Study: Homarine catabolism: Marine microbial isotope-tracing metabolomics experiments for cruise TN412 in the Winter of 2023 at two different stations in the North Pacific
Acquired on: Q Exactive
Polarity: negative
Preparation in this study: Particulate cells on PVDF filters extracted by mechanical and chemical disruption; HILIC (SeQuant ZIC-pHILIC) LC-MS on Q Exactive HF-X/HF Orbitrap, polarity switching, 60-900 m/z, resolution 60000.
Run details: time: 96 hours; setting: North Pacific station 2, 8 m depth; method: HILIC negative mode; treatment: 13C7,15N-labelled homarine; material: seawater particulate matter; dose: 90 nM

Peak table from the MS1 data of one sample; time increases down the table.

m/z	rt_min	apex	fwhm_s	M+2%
80.964	7.12	4.5e5	116	-
268.925	7.12	5.3e4	42	-
212.132	7.12	4.6e4	177	-
61.001	7.15	4.1e5	53	-
101.023	7.17	1.0e5	53	-
251.104	7.17	4.6e4	6	-
112.998	7.17	4.5e4	20	-
129.018	7.18	4.8e4	23	-
159.029	7.20	3.0e5	30	-
100.984	7.23	4.5e5	8	-
199.037	7.23	2.9e5	34	-
61.027	7.23	7.4e4	17	-
140.985	7.23	5.7e4	17	-
135.030	7.25	4.7e5	16	-
157.012	7.26	6.7e4	17	-
140.965	7.26	4.7e4	5	-
61.017	7.28	4.4e5	7	-
471.944	7.29	7.8e4	9	-
122.035	7.34	2.2e5	13	-
108.019	7.34	1.7e5	5	-
172.062	7.34	1.1e5	5	-
127.050	7.34	6.7e4	10	-
140.046	7.34	6.5e4	7	-
94.040	7.34	6.0e4	10	-
179.057	7.34	5.8e4	7	-
84.019	7.34	5.6e4	9	-
84.044	7.34	5.2e4	26	-
204.088	7.34	5.2e4	12	-
150.030	7.34	4.9e4	5	-
148.062	7.34	4.7e4	10	-
156.056	7.34	4.5e4	9	-
66.008	7.35	2.0e5	18	-
76.987	7.35	1.2e5	15	-
61.004	7.35	5.3e4	23	-
72.008	7.35	5.0e4	74	-
154.946	7.37	4.8e4	22	-
115.075	7.38	1.3e5	43	-
152.001	7.38	1.1e5	23	-
168.049	7.38	1.0e5	100	-
417.229	7.40	8.1e4	18	-
82.040	7.41	4.9e5	20	-
84.027	7.41	4.7e4	20	-
61.001	7.47	3.7e5	16	-
208.110	7.49	1.6e5	26	-
92.032	7.49	4.8e4	20	-
471.944	7.50	5.6e4	6	-
96.959	7.52	5.4e4	38	-
122.975	7.54	4.9e4	15	-
95.951	7.54	4.6e4	13	-
182.049	7.57	7.3e4	12	-
211.912	7.60	6.4e4	15	-
61.017	7.61	2.8e5	14	-
86.024	7.61	2.2e5	57	-
76.003	7.61	6.3e4	21	-
155.082	7.64	5.0e4	12	-
148.112	7.70	4.6e4	108	-
157.011	7.72	4.5e4	13	-
82.040	7.74	4.6e5	8	-
120.019	7.75	5.7e4	7	-
154.946	7.77	5.7e4	20	-
171.138	7.77	4.8e4	10	-
312.011	7.78	6.5e4	63	-
104.024	7.78	5.9e4	32	-
138.030	7.78	5.4e4	19	-
92.024	7.80	4.2e5	12	-
180.957	7.80	6.0e4	21	-
107.037	7.80	5.8e4	19	-
191.093	7.80	4.7e4	16	-
61.017	7.81	4.3e5	6	-
105.045	7.81	4.0e5	36	-
61.002	7.81	3.2e5	4	-
135.067	7.81	1.3e5	5	-
172.062	7.81	1.1e5	5	-
156.056	7.81	6.8e4	6	-
137.046	7.81	4.9e4	14	-
110.024	7.81	4.7e4	20	-
142.040	7.81	4.7e4	14	-
212.236	7.81	4.5e4	20	-
100.984	7.83	4.0e5	29	-
172.957	7.83	1.2e5	23	-
337.906	7.83	6.0e4	19	-
246.930	7.83	5.0e4	18	-
212.017	7.83	4.7e4	141	-
170.996	7.84	8.1e4	71	-
72.992	7.96	4.5e4	9	-
94.040	7.96	4.5e4	5	-
169.097	7.99	1.7e5	131	-
159.077	8.01	1.2e5	17	-
211.912	8.01	6.0e4	19	-
116.071	8.04	3.6e5	14	-
178.071	8.04	3.4e5	13	-
148.043	8.04	1.1e5	17	-
76.003	8.04	7.4e4	8	-
84.044	8.04	4.6e4	25	-
162.959	8.05	4.3e5	4	-
135.067	8.05	2.4e5	4	-
173.082	8.05	1.7e5	4	-
200.094	8.05	1.3e5	4	-
202.073	8.05	1.2e5	4	-
185.083	8.05	9.4e4	7	-
151.062	8.05	8.1e4	19	-
204.088	8.05	7.3e4	7	-
96.959	8.05	6.9e4	9	-
178.062	8.05	6.5e4	12	-
184.007	8.05	5.9e4	146	-
110.024	8.05	5.5e4	23	-
203.093	8.05	5.0e4	8	-
196.062	8.05	4.9e4	11	-
122.071	8.05	4.5e4	10	-
137.046	8.05	4.5e4	11	-
142.040	8.08	5.1e4	12	-
138.019	8.10	6.1e4	7	-
61.037	8.10	5.2e4	18	-
61.005	8.10	5.0e4	5	-
106.980	8.12	4.4e5	23	-
122.975	8.12	1.2e5	27	-
151.039	8.12	5.1e4	81	-
65.997	8.13	3.1e5	17	-
124.051	8.13	2.4e5	42	-
76.987	8.13	2.3e5	5	-
125.990	8.13	2.0e5	23	-
144.957	8.13	1.7e5	21	-
74.024	8.13	1.5e5	56	-
272.972	8.15	3.1e5	8	-
103.039	8.16	1.1e5	12	-
61.001	8.18	3.7e5	15	-
208.110	8.18	1.6e5	15	-
129.091	8.18	6.9e4	36	-
61.017	8.19	2.4e5	4	-
294.954	8.19	7.7e4	21	-
159.029	8.21	7.7e4	23	-
162.959	8.22	4.0e5	4	-
228.932	8.22	2.4e5	4	-
188.939	8.22	2.2e5	5	-
119.024	8.22	1.9e5	6	-
108.039	8.22	1.4e5	7	-
160.062	8.22	1.2e5	9	-
146.054	8.22	8.1e4	11	-
117.019	8.22	7.3e4	36	-
188.057	8.22	6.6e4	27	-
200.057	8.22	5.4e4	7	-
117.045	8.22	5.2e4	7	-
292.930	8.22	5.1e4	26	-
119.060	8.24	1.0e5	20	-
209.969	8.25	1.2e5	20	-
417.228	8.25	7.8e4	19	-
140.046	8.25	6.6e4	28	-
162.041	8.25	5.5e4	13	-
96.984	8.27	6.0e4	37	-
94.003	8.27	5.8e4	34	-
139.016	8.29	1.7e5	14	-
186.965	8.29	1.2e5	24	-
109.005	8.29	6.5e4	7	-
208.612	8.29	5.4e4	17	-
358.902	8.29	4.5e4	7	-
82.029	8.30	4.7e5	30	-
146.972	8.30	2.3e5	25	-
252.938	8.30	9.0e4	25	-
84.027	8.30	6.7e4	28	-
76.003	8.30	6.3e4	7	-
79.029	8.30	6.2e4	34	-
214.082	8.32	1.4e5	20	-
162.959	8.37	5.0e5	4	-
228.932	8.37	3.1e5	4	-
135.067	8.37	2.7e5	5	-
61.003	8.37	1.6e5	4	-
176.082	8.37	7.0e4	25	-
193.073	8.37	6.8e4	9	-
115.029	8.37	6.1e4	21	-
72.992	8.37	4.8e4	26	-
61.036	8.38	8.5e4	75	-
117.045	8.40	4.9e4	13	-
267.074	8.43	3.5e5	14	-
203.082	8.43	1.4e5	17	-
66.008	8.44	4.2e5	8	-
108.056	8.44	2.0e5	6	-
179.057	8.44	1.8e5	11	-
61.027	8.44	8.1e4	11	-
178.062	8.44	7.6e4	9	-
115.050	8.44	6.9e4	7	-
135.970	8.44	5.6e4	50	-
93.045	8.44	5.3e4	22	-
215.094	8.44	4.7e4	13	-
135.030	8.46	1.2e5	19	-
107.037	8.46	5.8e4	14	-
115.075	8.48	1.7e5	103	-
69.008	8.48	1.5e5	11	-
257.939	8.48	4.8e4	6	-
91.021	8.49	1.7e5	51	-
76.987	8.49	1.0e5	13	-
152.985	8.51	1.9e5	18	-
96.959	8.53	4.5e4	4	-
120.019	8.54	7.2e4	39	-
211.912	8.56	4.8e4	12	-
61.017	8.57	3.2e5	9	-
80.916	8.59	5.3e4	31	-
239.140	8.60	4.9e4	48	-
136.039	8.62	6.2e4	10	-
135.066	8.63	2.1e5	3	-
89.013	8.63	2.1e5	5	-
